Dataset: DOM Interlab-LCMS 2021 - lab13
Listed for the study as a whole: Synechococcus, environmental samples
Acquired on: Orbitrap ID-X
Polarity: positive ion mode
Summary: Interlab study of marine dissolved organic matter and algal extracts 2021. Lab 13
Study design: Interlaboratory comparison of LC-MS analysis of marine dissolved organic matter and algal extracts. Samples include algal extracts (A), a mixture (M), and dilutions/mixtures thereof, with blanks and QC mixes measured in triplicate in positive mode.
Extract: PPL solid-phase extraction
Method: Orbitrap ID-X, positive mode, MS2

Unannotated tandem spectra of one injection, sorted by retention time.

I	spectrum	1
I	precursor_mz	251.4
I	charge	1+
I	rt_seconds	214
Product m/z	Height
59.1	211
88.1	999
120.2	86
122.2	152
140.2	425
146.2	190
164.2	148
173.5	64
187.3	75
188.1	84
205.3	64
215.3	457
233.3	860
233.4	148
234.3	84
251.3	48
251.4	548
251.4	648
//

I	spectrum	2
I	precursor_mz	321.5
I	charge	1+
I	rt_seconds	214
Product m/z	Height
146.8	33
146.9	22
202.3	30
217.3	31
229.3	132
243.4	36
260.4	32
261.4	51
275.4	52
289.4	137
303.4	34
303.4	320
304.4	56
304.5	31
321.4	97
321.5	999
321.5	345
321.5	38
//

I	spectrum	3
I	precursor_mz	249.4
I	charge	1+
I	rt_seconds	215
Product m/z	Height
187.3	31
188.3	104
203.3	130
216.3	170
231.3	999
249.3	45
249.4	524
249.4	40
//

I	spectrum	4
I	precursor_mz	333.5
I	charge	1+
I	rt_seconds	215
Product m/z	Height
83.1	55
86.1	48
125.2	74
128.2	48
184.3	47
202.3	71
228.3	47
229.3	53
255.4	67
272.9	17
283.4	109
301.4	102
311.3	19
315.4	351
333.4	70
333.5	999
333.5	223
333.5	70
//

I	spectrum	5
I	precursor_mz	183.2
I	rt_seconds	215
Product m/z	Height
57.0	159
67.1	59
73.0	132
91.0	85
95.2	76
98.1	57
114.1	999
119.1	102
123.2	151
132.1	189
138.2	300
142.1	166
160.1	71
173.5	45
183.2	59
183.3	75
183.3	65
183.3	46
//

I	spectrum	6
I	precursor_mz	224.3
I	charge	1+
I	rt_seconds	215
Product m/z	Height
57.0	81
58.1	108
60.1	53
73.0	63
79.1	127
91.1	102
93.2	457
98.1	60
114.1	999
121.2	188
132.1	166
142.1	512
160.1	219
165.2	288
206.3	47
224.3	100
224.4	815
224.4	759
//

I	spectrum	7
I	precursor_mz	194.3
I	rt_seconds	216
Product m/z	Height
58.1	64
112.1	52
130.1	51
135.2	248
137.2	54
138.2	172
148.2	40
149.2	42
150.2	130
151.2	63
176.2	39
176.3	56
176.3	46
179.3	146
194.3	461
194.3	335
194.3	999
194.3	140
//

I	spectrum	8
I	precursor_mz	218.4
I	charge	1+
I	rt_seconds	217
Product m/z	Height
69.1	35
69.1	98
79.1	43
86.1	53
87.1	50
96.2	131
114.2	999
115.1	65
132.2	165
177.1	100
200.3	278
218.3	66
218.4	128
218.4	254
//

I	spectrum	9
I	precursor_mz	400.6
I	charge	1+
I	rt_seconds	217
Product m/z	Height
85.1	196
97.1	378
99.1	413
111.2	529
127.2	999
129.2	143
145.2	220
155.2	870
169.2	250
187.2	875
205.3	163
269.3	288
319.4	184
347.4	135
347.5	160
365.4	184
365.5	364
383.5	217
//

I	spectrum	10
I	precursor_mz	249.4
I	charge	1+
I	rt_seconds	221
Product m/z	Height
188.3	92
203.3	105
216.3	170
231.3	999
249.4	421
//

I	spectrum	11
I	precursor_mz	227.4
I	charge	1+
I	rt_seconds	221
Product m/z	Height
55.1	103
83.2	56
100.2	999
209.4	213
227.4	378
//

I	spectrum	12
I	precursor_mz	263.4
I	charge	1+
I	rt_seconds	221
Product m/z	Height
69.1	6
70.1	36
144.2	41
158.3	70
163.2	22
174.3	38
185.3	26
198.3	25
201.3	24
213.3	156
215.3	7
216.3	74
231.3	147
245.3	55
245.4	132
263.4	83
263.4	999
263.4	40
//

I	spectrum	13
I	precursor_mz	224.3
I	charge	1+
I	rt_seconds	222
Product m/z	Height
57.0	62
58.1	128
60.1	67
79.1	176
91.1	102
93.2	494
98.1	77
114.1	945
121.2	220
132.1	164
142.1	541
160.1	239
165.2	337
178.3	106
206.3	165
224.3	226
224.4	999
224.4	900
//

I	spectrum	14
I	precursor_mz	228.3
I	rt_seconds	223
Product m/z	Height
55.1	159
81.2	147
88.1	208
100.2	864
101.2	828
122.2	435
126.1	147
126.2	151
168.3	615
173.5	430
182.1	184
210.4	358
228.3	397
228.3	999
228.4	153
228.4	398
228.4	665
228.5	356
//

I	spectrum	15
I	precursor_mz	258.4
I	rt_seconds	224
Product m/z	Height
88.2	345
93.2	81
97.1	53
99.1	199
114.2	176
136.2	65
140.2	104
173.5	78
184.3	156
185.3	159
186.3	103
217.3	999
241.3	75
258.4	131
258.4	72
258.4	574
258.4	420
258.4	111
//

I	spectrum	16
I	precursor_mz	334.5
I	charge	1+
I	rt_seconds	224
Product m/z	Height
85.1	36
102.2	30
128.2	55
174.2	66
185.2	29
188.3	83
243.4	35
256.4	97
289.4	36
302.4	82
303.4	138
316.5	129
317.4	46
317.5	47
334.5	75
334.5	999
334.5	952
334.6	30
//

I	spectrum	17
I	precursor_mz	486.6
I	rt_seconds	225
Product m/z	Height
102.2	402
103.2	99
173.5	102
303.5	84
387.5	83
405.5	167
415.6	91
433.5	197
433.6	104
451.5	95
451.6	318
451.6	184
468.7	82
469.6	186
469.6	92
486.7	121
486.7	97
486.8	999
//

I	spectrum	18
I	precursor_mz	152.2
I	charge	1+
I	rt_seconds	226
Product m/z	Height
60.1	60
67.6	80
76.6	168
79.1	93
79.1	58
88.1	160
88.1	120
106.2	127
110.2	125
111.2	63
111.2	77
116.1	72
124.2	69
134.2	144
137.2	100
152.2	999
152.3	521
152.3	96
//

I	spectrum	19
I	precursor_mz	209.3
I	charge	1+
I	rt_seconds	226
Product m/z	Height
59.1	999
85.0	238
86.0	42
89.1	351
103.1	50
103.2	492
123.2	46
126.1	30
133.2	96
173.5	51
191.3	154
209.3	51
209.3	182
209.3	79
209.4	39
209.4	43
//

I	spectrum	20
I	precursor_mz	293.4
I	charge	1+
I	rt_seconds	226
Product m/z	Height
149.2	13
173.5	44
203.4	71
229.4	31
231.4	291
247.4	69
248.4	31
249.4	107
252.4	29
261.4	29
261.4	37
275.4	27
275.4	270
276.4	48
293.4	118
293.4	999
293.5	94
//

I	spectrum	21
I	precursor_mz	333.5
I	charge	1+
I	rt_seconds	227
Product m/z	Height
173.5	60
214.3	35
241.3	91
242.3	116
256.4	45
273.4	99
283.4	37
301.4	999
302.4	118
315.4	67
316.5	48
333.4	37
333.4	41
333.5	730
333.5	212
333.5	67
//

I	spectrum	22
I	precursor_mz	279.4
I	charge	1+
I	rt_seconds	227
Product m/z	Height
149.2	187
173.5	29
177.2	30
201.2	117
201.3	32
205.3	26
216.1	34
219.3	350
219.3	42
229.3	42
233.4	35
247.4	56
261.3	25
261.4	198
262.4	40
279.4	999
279.4	711
279.4	191
//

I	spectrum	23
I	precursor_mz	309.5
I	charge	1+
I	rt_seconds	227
Product m/z	Height
59.1	265
120.2	562
122.2	86
123.2	171
162.2	213
173.5	84
249.4	58
263.4	84
273.4	79
277.4	86
291.4	88
291.4	227
292.4	138
309.4	161
309.5	999
309.5	301
//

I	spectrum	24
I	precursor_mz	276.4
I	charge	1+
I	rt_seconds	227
Product m/z	Height
57.1	84
119.2	73
149.2	477
172.1	73
173.5	149
177.2	77
201.2	287
201.3	68
216.1	103
219.3	999
219.3	116
229.3	125
233.4	123
234.3	92
238.3	64
247.4	187
261.4	504
262.4	159
//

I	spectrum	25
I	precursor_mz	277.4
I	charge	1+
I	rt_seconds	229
Product m/z	Height
71.1	23
81.1	18
85.1	22
115.2	17
147.2	23
148.2	104
173.5	69
214.1	18
217.3	18
231.3	22
231.4	20
232.3	25
245.4	29
259.4	58
259.4	54
277.4	999
277.4	296
277.5	37
//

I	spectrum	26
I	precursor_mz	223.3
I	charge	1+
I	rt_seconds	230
Product m/z	Height
59.1	586
87.1	92
89.1	71
114.1	150
117.2	999
132.1	72
142.1	46
160.1	91
163.3	39
168.2	61
209.3	47
223.3	40
223.3	47
223.4	101
//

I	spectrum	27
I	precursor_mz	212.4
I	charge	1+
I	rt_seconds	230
Product m/z	Height
84.2	188
85.0	51
89.0	55
138.3	619
180.3	41
194.3	28
212.3	35
212.3	46
212.4	999
//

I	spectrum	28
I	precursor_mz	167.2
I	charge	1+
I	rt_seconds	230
Product m/z	Height
57.0	59
57.1	58
67.1	41
79.1	40
85.0	999
94.2	58
103.1	225
105.2	72
107.2	83
121.1	81
121.2	67
126.1	46
140.2	140
144.1	42
149.2	38
149.2	41
167.2	46
167.2	280
//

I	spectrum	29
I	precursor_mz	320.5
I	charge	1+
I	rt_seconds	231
Product m/z	Height
95.2	143
97.2	109
173.5	135
201.3	320
219.3	172
229.3	121
231.4	352
243.4	258
245.4	157
261.4	290
262.3	230
271.4	136
275.4	128
289.4	999
290.4	91
290.4	106
303.4	566
304.4	202
//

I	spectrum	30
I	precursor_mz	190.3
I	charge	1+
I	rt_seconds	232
Product m/z	Height
55.1	33
81.2	361
93.2	39
106.1	34
109.2	497
111.2	243
120.2	120
121.1	46
127.2	204
137.2	999
149.2	344
155.2	597
162.2	764
173.3	794
190.2	307
190.3	36
190.3	44
190.3	137
//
